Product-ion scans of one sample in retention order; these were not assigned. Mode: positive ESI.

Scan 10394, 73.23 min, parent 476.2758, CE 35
```
271.118 <2>
272.145 <3>
335.267 <100>
458.299 <5>
```

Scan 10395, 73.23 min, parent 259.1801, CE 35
```
144.005 <100>
160.977 <82>
242.204 <44>
```

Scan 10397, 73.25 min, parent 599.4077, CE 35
```
203.200 <2>
207.119 <3>
209.173 <4>
221.193 <15>
233.173 <4>
235.161 <2>
237.175 <3>
247.236 <3>
261.310 <2>
273.243 <2>
281.344 <7>
289.217 <2>
299.190 <4>
359.311 <3>
364.344 <4>
365.412 <3>
373.442 <4>
377.376 <5>
391.375 <4>
401.430 <3>
415.337 <3>
441.474 <7>
489.520 <5>
493.529 <4>
507.462 <100>
525.537 <2>
563.496 <8>
581.494 <39>
```

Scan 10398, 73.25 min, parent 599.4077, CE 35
```
207.156 <5>
209.235 <7>
221.205 <15>
223.147 <3>
233.163 <4>
247.237 <3>
273.297 <3>
287.265 <4>
299.312 <4>
355.318 <3>
359.373 <5>
364.303 <5>
365.379 <5>
373.313 <5>
377.316 <8>
391.437 <6>
401.458 <3>
415.459 <4>
441.436 <8>
489.446 <5>
493.489 <5>
507.415 <100>
508.546 <7>
525.473 <4>
563.450 <13>
564.503 <3>
581.463 <83>
582.508 <24>
```

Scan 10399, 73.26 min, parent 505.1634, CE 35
```
149.159 <7>
246.285 <3>
257.138 <3>
301.156 <100>
327.390 <3>
347.264 <3>
371.415 <2>
392.346 <3>
401.180 <3>
447.290 <11>
449.288 <3>
451.298 <6>
469.275 <5>
475.039 <3>
485.332 <14>
486.444 <12>
487.437 <13>
489.269 <6>
489.944 <4>
```

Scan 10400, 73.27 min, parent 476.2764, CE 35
```
335.297 <100>
458.313 <4>
```

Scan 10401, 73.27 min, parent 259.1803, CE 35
```
143.960 <100>
161.069 <74>
242.101 <41>
```

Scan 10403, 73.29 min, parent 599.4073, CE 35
```
207.159 <3>
209.118 <4>
221.140 <15>
223.075 <2>
233.134 <4>
235.218 <3>
237.146 <3>
247.272 <2>
273.179 <3>
281.285 <6>
287.304 <3>
299.282 <4>
359.350 <3>
364.325 <4>
365.426 <3>
373.341 <4>
377.404 <5>
391.246 <4>
401.380 <3>
415.368 <3>
441.429 <6>
489.539 <5>
493.499 <3>
507.386 <100>
525.463 <2>
545.548 <2>
563.451 <8>
581.465 <41>
```

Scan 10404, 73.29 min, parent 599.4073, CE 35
```
203.216 <3>
207.198 <5>
209.192 <5>
221.080 <17>
233.215 <3>
237.268 <3>
273.343 <3>
281.208 <6>
299.266 <6>
359.352 <5>
364.361 <5>
365.390 <4>
373.445 <5>
377.348 <9>
391.383 <6>
401.446 <3>
415.437 <3>
417.453 <3>
441.338 <9>
489.547 <4>
493.422 <6>
507.423 <100>
508.437 <14>
525.445 <4>
563.463 <11>
564.550 <3>
581.489 <76>
582.585 <29>
```

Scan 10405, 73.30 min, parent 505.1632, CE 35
```
226.144 <25>
255.078 <10>
256.276 <23>
301.007 <21>
302.062 <13>
320.694 <40>
339.142 <11>
361.227 <15>
364.211 <23>
380.185 <21>
398.358 <66>
405.387 <16>
409.464 <33>
423.239 <15>
443.461 <19>
445.230 <13>
446.369 <25>
459.445 <26>
463.554 <31>
474.234 <47>
485.424 <13>
487.315 <60>
488.480 <100>
496.941 <13>
```

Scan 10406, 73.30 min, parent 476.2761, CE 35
```
335.301 <66>
336.284 <100>
458.477 <2>
459.322 <10>
```

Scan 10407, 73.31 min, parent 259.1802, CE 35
```
143.960 <100>
160.984 <73>
242.136 <42>
```

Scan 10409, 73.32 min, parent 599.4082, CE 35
```
203.160 <3>
207.231 <5>
209.238 <6>
221.173 <19>
223.101 <3>
233.257 <3>
237.162 <5>
281.270 <6>
299.363 <4>
321.300 <3>
359.419 <4>
364.324 <5>
365.365 <4>
373.383 <5>
377.396 <10>
391.217 <8>
401.421 <3>
415.333 <3>
441.455 <9>
489.553 <5>
493.477 <4>
507.448 <100>
508.507 <24>
525.486 <3>
563.459 <11>
564.561 <6>
581.477 <76>
582.581 <30>
```

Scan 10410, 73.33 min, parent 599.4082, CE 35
```
209.259 <4>
210.183 <5>
221.078 <19>
222.228 <7>
235.206 <4>
236.157 <4>
250.200 <4>
272.166 <4>
282.299 <4>
338.277 <4>
365.332 <7>
374.377 <5>
378.390 <5>
390.366 <5>
392.352 <5>
401.413 <6>
433.503 <5>
443.344 <6>
490.966 <6>
507.319 <18>
508.447 <92>
509.409 <100>
526.363 <4>
564.578 <12>
565.663 <14>
581.124 <5>
582.492 <72>
583.598 <65>
```

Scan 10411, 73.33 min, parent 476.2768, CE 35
```
335.323 <72>
336.295 <100>
458.336 <4>
459.306 <7>
```

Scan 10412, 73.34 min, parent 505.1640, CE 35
```
193.034 <22>
219.029 <12>
227.259 <12>
270.197 <14>
302.045 <100>
307.106 <32>
313.244 <16>
322.258 <14>
353.090 <14>
367.074 <14>
377.252 <19>
380.290 <18>
388.214 <16>
388.907 <15>
395.176 <25>
407.325 <13>
411.771 <16>
445.292 <19>
446.540 <19>
451.515 <19>
459.342 <19>
460.029 <14>
462.875 <13>
470.311 <12>
474.077 <31>
477.367 <23>
488.031 <30>
488.748 <18>
```

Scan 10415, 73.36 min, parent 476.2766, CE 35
```
335.317 <90>
336.381 <100>
458.294 <4>
459.387 <5>
```

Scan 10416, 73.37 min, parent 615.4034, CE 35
```
194.956 <5>
207.173 <4>
209.237 <8>
221.069 <18>
223.231 <4>
233.268 <4>
237.264 <4>
259.284 <4>
287.296 <5>
375.257 <5>
377.382 <7>
389.415 <15>
417.261 <5>
429.456 <7>
445.309 <5>
505.407 <8>
506.351 <10>
509.409 <5>
510.408 <7>
523.385 <100>
524.432 <85>
541.268 <8>
557.575 <7>
558.442 <6>
579.521 <14>
580.570 <8>
597.455 <90>
598.499 <55>
```

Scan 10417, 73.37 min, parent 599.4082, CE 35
```
181.081 <5>
204.028 <6>
209.184 <8>
221.152 <20>
222.175 <6>
223.217 <8>
233.153 <5>
261.182 <4>
301.082 <4>
318.152 <5>
366.342 <4>
374.365 <9>
378.468 <5>
392.106 <6>
393.426 <6>
402.821 <4>
416.513 <4>
441.525 <4>
442.401 <5>
443.389 <5>
507.544 <17>
508.456 <100>
509.541 <56>
564.686 <5>
565.651 <7>
581.790 <6>
582.526 <79>
583.486 <65>
```

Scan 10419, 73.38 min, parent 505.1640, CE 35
```
171.001 <14>
175.009 <8>
240.075 <17>
261.308 <20>
271.300 <25>
292.152 <17>
301.331 <66>
302.244 <100>
308.267 <12>
312.704 <43>
354.880 <12>
373.347 <32>
422.262 <13>
446.327 <40>
447.080 <11>
462.549 <28>
474.214 <45>
478.331 <23>
487.803 <78>
488.731 <14>
```

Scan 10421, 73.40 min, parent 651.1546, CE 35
```
271.069 <100>
403.218 <2>
433.188 <5>
475.148 <4>
519.215 <71>
565.249 <8>
```

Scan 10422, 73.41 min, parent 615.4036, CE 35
```
207.139 <4>
221.166 <13>
233.156 <4>
235.181 <4>
237.156 <4>
273.344 <3>
287.361 <5>
289.108 <4>
373.282 <5>
387.353 <4>
389.359 <6>
411.505 <5>
417.302 <3>
457.437 <3>
505.352 <10>
506.553 <5>
509.447 <9>
510.479 <5>
523.436 <100>
524.390 <66>
541.555 <3>
542.567 <4>
557.582 <8>
558.478 <4>
579.461 <8>
580.541 <5>
597.468 <78>
598.486 <60>
```

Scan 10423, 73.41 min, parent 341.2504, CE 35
```
109.005 <3>
120.983 <2>
135.016 <5>
247.237 <6>
323.377 <100>
```

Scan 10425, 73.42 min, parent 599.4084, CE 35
```
221.210 <12>
221.934 <7>
223.084 <9>
238.263 <4>
288.348 <4>
331.231 <5>
337.331 <4>
346.991 <6>
378.442 <9>
416.191 <5>
419.351 <5>
437.434 <5>
439.204 <7>
441.354 <6>
472.111 <5>
491.906 <7>
499.746 <5>
508.458 <100>
509.470 <94>
527.510 <9>
543.442 <6>
545.128 <6>
564.639 <12>
565.562 <14>
574.034 <7>
582.545 <72>
583.495 <79>
584.455 <6>
```

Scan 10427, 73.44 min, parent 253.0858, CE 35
```
128.989 <9>
150.995 <100>
167.087 <2>
179.106 <3>
185.069 <2>
197.079 <4>
225.098 <10>
238.027 <16>
239.068 <2>
```

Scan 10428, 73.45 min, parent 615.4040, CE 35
```
207.182 <4>
209.215 <5>
221.189 <15>
233.151 <3>
247.147 <5>
287.263 <5>
363.350 <5>
364.413 <3>
387.356 <3>
388.785 <3>
389.442 <6>
407.260 <3>
411.397 <4>
417.488 <4>
429.480 <7>
457.294 <3>
505.364 <8>
506.445 <3>
509.456 <7>
523.409 <100>
524.522 <50>
541.452 <6>
557.409 <9>
558.540 <4>
579.500 <10>
580.583 <6>
597.468 <81>
598.463 <44>
```

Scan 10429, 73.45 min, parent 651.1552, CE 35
```
271.086 <100>
403.213 <2>
433.200 <4>
475.206 <3>
519.228 <69>
565.167 <5>
```

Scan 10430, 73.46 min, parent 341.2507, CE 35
```
121.015 <3>
135.084 <5>
160.989 <2>
175.052 <2>
247.253 <5>
299.262 <3>
323.340 <100>
```

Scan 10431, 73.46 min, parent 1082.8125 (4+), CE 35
```
397.348 <7>
415.233 <20>
416.396 <14>
579.586 <7>
786.318 <8>
851.633 <22>
902.833 <9>
916.347 <10>
917.261 <100>
918.439 <11>
920.776 <7>
939.450 <8>
976.802 <7>
1016.363 <12>
1247.017 <50>
1247.819 <25>
1248.504 <10>
1249.352 <8>
1270.823 <12>
1271.514 <25>
1296.525 <8>
1304.497 <75>
1312.736 <10>
1328.420 <8>
1333.488 <7>
1334.509 <17>
1377.176 <16>
1570.728 <8>
```

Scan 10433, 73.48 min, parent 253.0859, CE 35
```
102.982 <3>
129.023 <11>
150.990 <100>
167.021 <3>
179.158 <4>
185.210 <2>
197.076 <7>
225.150 <11>
238.116 <19>
```

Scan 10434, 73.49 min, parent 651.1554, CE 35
```
271.108 <100>
433.130 <6>
475.179 <3>
519.134 <70>
565.205 <6>
632.690 <2>
```

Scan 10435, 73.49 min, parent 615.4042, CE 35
```
195.220 <4>
209.042 <4>
210.104 <4>
221.094 <13>
222.202 <9>
243.181 <4>
247.203 <5>
259.939 <4>
282.044 <4>
289.268 <4>
366.328 <4>
378.389 <5>
389.673 <6>
390.471 <6>
427.459 <5>
430.318 <5>
492.478 <4>
506.690 <5>
523.653 <14>
524.427 <66>
525.490 <93>
542.512 <5>
543.461 <5>
558.291 <21>
580.580 <7>
581.524 <14>
598.453 <98>
599.473 <100>
```

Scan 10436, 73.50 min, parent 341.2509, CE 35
```
120.935 <4>
135.025 <4>
202.965 <2>
217.213 <2>
247.314 <4>
299.369 <2>
305.293 <3>
323.270 <100>
```

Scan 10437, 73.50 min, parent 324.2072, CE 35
```
99.950 <2>
212.106 <3>
268.224 <100>
306.272 <4>
```

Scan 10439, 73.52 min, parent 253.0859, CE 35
```
129.041 <11>
151.011 <100>
151.986 <3>
167.122 <3>
185.081 <3>
197.176 <5>
225.104 <9>
238.139 <18>
239.089 <2>
```

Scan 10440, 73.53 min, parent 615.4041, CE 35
```
203.252 <2>
207.175 <3>
209.179 <3>
221.189 <12>
237.091 <2>
247.203 <2>
249.272 <2>
287.335 <5>
299.284 <2>
337.363 <2>
363.347 <3>
364.345 <2>
373.356 <2>
377.422 <3>
387.459 <2>
389.329 <6>
411.357 <3>
417.359 <3>
429.445 <5>
457.401 <3>
465.451 <2>
505.394 <10>
509.397 <7>
523.410 <100>
541.498 <5>
557.459 <7>
579.515 <10>
597.440 <66>
```

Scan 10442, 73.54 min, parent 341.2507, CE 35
```
307.331 <4>
314.375 <5>
325.294 <100>
```

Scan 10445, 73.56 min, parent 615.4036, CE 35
```
203.140 <2>
207.169 <3>
209.176 <2>
221.170 <13>
235.252 <2>
237.257 <3>
247.190 <3>
287.251 <5>
289.212 <3>
363.282 <4>
364.394 <3>
373.346 <3>
377.433 <3>
389.315 <7>
411.454 <4>
417.339 <2>
429.420 <4>
439.450 <2>
457.363 <4>
505.423 <9>
509.499 <8>
523.411 <100>
539.497 <2>
541.389 <5>
557.526 <8>
579.568 <9>
597.443 <68>
```

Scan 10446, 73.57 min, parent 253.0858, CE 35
```
129.083 <10>
151.042 <100>
152.088 <6>
179.044 <4>
185.240 <4>
197.178 <6>
225.142 <10>
238.149 <18>
```

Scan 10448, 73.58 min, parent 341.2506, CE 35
```
307.291 <5>
325.294 <100>
```

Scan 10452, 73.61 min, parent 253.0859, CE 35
```
129.021 <11>
150.966 <100>
152.032 <8>
167.065 <3>
179.128 <4>
197.157 <5>
225.142 <8>
238.075 <17>
```

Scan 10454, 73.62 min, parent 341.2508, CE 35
```
307.374 <4>
325.300 <100>
```

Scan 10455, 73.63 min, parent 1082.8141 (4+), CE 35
```
415.112 <9>
515.352 <6>
785.687 <6>
851.795 <19>
859.991 <8>
870.807 <6>
916.775 <35>
917.454 <52>
918.181 <10>
962.461 <6>
1180.610 <8>
1216.698 <5>
1247.354 <100>
1261.094 <5>
1266.265 <6>
1271.210 <25>
1271.834 <9>
1280.273 <7>
1298.322 <10>
1300.365 <5>
1304.962 <15>
1319.942 <6>
1333.286 <7>
1334.330 <13>
1429.255 <7>
1458.779 <6>
1584.386 <5>
1676.933 <6>
```

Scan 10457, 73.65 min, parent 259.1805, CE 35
```
144.011 <100>
160.985 <63>
242.137 <37>
```

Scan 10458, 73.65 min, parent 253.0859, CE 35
```
128.935 <2>
151.014 <15>
152.060 <2>
197.110 <1>
225.156 <1>
238.045 <3>
253.085 <100>
```

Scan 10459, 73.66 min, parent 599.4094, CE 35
```
203.089 <5>
207.138 <3>
209.149 <6>
221.205 <12>
233.254 <2>
239.172 <3>
261.219 <3>
262.993 <2>
299.256 <3>
311.201 <2>
341.325 <4>
359.251 <3>
364.148 <3>
373.275 <4>
377.311 <3>
389.472 <3>
415.431 <4>
441.471 <4>
489.514 <4>
493.507 <5>
507.495 <100>
525.425 <3>
555.262 <3>
563.370 <12>
581.519 <52>
```

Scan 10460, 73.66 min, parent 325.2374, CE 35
```
135.118 <3>
149.121 <4>
205.185 <4>
212.059 <4>
215.149 <29>
233.164 <81>
235.235 <5>
247.276 <2>
251.276 <5>
268.103 <100>
269.244 <33>
307.254 <31>
```

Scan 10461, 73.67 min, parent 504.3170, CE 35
```
183.192 <13>
218.027 <10>
229.159 <10>
233.294 <13>
282.817 <19>
300.982 <30>
305.207 <11>
325.037 <53>
412.148 <12>
442.432 <16>
450.253 <11>
474.113 <10>
486.412 <100>
490.342 <26>
495.263 <9>
497.570 <14>
```

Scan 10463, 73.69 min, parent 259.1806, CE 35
```
144.014 <100>
160.988 <63>
242.099 <38>
```

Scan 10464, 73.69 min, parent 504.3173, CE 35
```
165.029 <10>
176.939 <17>
207.220 <11>
251.294 <13>
301.302 <15>
307.134 <15>
311.370 <8>
325.280 <100>
355.253 <20>
459.288 <12>
468.331 <15>
486.122 <18>
486.946 <89>
494.816 <19>
```

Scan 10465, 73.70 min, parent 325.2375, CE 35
```
121.048 <2>
135.098 <6>
149.084 <4>
173.135 <3>
205.245 <5>
212.128 <4>
215.159 <33>
217.218 <2>
233.222 <100>
235.217 <7>
251.202 <6>
268.143 <98>
269.246 <26>
289.312 <2>
307.286 <32>
```

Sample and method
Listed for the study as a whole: Petroselinum crispum, blank sample
Instrument: LTQ-FT (Thermo Fisher Scientific)
Sample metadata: tissue: shoot; organism: Petroselinum crispum; treatment: cultivation shelf grown, 34S labeled
Study: LC-MS analysis of parsley
